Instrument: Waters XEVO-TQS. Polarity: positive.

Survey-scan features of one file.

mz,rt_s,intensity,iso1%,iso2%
488.346,649,4.5e7,-,-
488.025,649,4.0e7,-,-
487.961,649,3.7e7,-,-
488.602,649,3.6e7,-,-
487.897,649,3.3e7,-,-
487.833,649,2.5e7,-,-
488.794,649,2.2e7,-,-
488.922,649,2.1e7,-,-
488.218,650,4.4e7,-,-
488.089,650,4.4e7,-,-
488.282,650,4.1e7,-,-
488.538,650,4.1e7,-,-
471.251,650,3.3e7,-,-
488.666,650,3.3e7,-,-
471.443,650,2.9e7,-,-
704.033,650,2.9e7,-,-
488.730,650,2.6e7,-,-
471.059,651,3.0e7,-,-
470.931,651,2.7e7,-,-
578.425,656,2.0e7,-,-
213.855,658,2.5e7,-,-
578.169,658,2.0e7,-,-
578.297,660,2.0e7,-,-
778.422,661,2.7e7,-,-
214.176,662,3.3e7,-,-
704.353,664,3.7e7,-,-
214.560,664,2.6e7,-,-
630.986,665,3.5e7,-,-
57.216,665,2.1e7,-,-
705.249,667,2.0e7,-,-
71.305,668,2.4e7,-,-
778.102,669,2.3e7,-,-
778.486,670,2.7e7,-,-
631.626,671,2.6e7,-,-
214.624,671,1.9e7,-,-
704.609,674,3.5e7,-,-
704.673,674,3.4e7,-,-
630.794,675,4.5e7,-,-
704.097,675,3.2e7,-,-
704.225,676,3.7e7,-,-
704.545,676,3.7e7,-,-
704.865,676,2.3e7,-,-
704.801,677,2.5e7,-,-
121.194,678,4.4e7,-,-
120.873,678,4.2e7,-,-
121.322,678,3.6e7,-,-
631.242,678,3.1e7,-,-
121.066,679,4.2e7,-,-
121.002,679,4.1e7,-,-
120.681,679,3.6e7,-,-
120.809,680,4.7e7,-,-
120.938,680,4.2e7,-,-
121.258,680,3.8e7,-,-
121.130,680,3.8e7,-,-
120.745,680,3.7e7,-,-
120.617,680,3.0e7,-,-
120.553,680,2.8e7,-,-
121.386,680,2.1e7,-,-
148.666,681,1.3e8,-,-
148.730,681,1.3e8,-,-
148.794,681,1.3e8,-,-
149.179,681,1.3e8,-,-
148.923,681,1.3e8,-,-
149.243,681,1.3e8,-,-
149.051,681,1.3e8,-,-
149.115,681,1.3e8,-,-
148.859,681,1.3e8,-,-
148.987,681,1.3e8,-,-
148.602,681,1.3e8,-,-
149.307,681,1.3e8,-,-
148.538,681,1.3e8,-,-
149.371,681,9.9e7,-,-
148.474,681,9.2e7,-,-
149.435,681,6.6e7,-,-
149.499,681,3.5e7,-,-
213.983,681,2.9e7,-,-
149.883,681,2.7e7,-,-
149.819,681,2.4e7,-,-
150.075,681,2.4e7,-,-
149.755,681,2.4e7,-,-
150.203,681,2.3e7,-,-
149.947,681,2.3e7,-,-
150.139,681,2.2e7,-,-
149.627,681,2.2e7,-,-
150.011,681,2.2e7,-,-
149.691,681,2.2e7,-,-
150.267,681,2.1e7,-,-
705.121,682,2.0e7,-,-
704.929,684,2.2e7,-,-
214.432,685,2.9e7,-,-
214.368,686,3.0e7,-,-
214.112,687,3.0e7,-,-
704.737,688,2.9e7,-,-
213.919,690,2.7e7,-,-
703.969,690,2.2e7,-,-
630.858,691,3.9e7,-,-
214.304,691,3.2e7,-,-
631.690,691,2.5e7,-,-
630.218,692,7.1e7,-,-
778.614,693,2.4e7,-,-
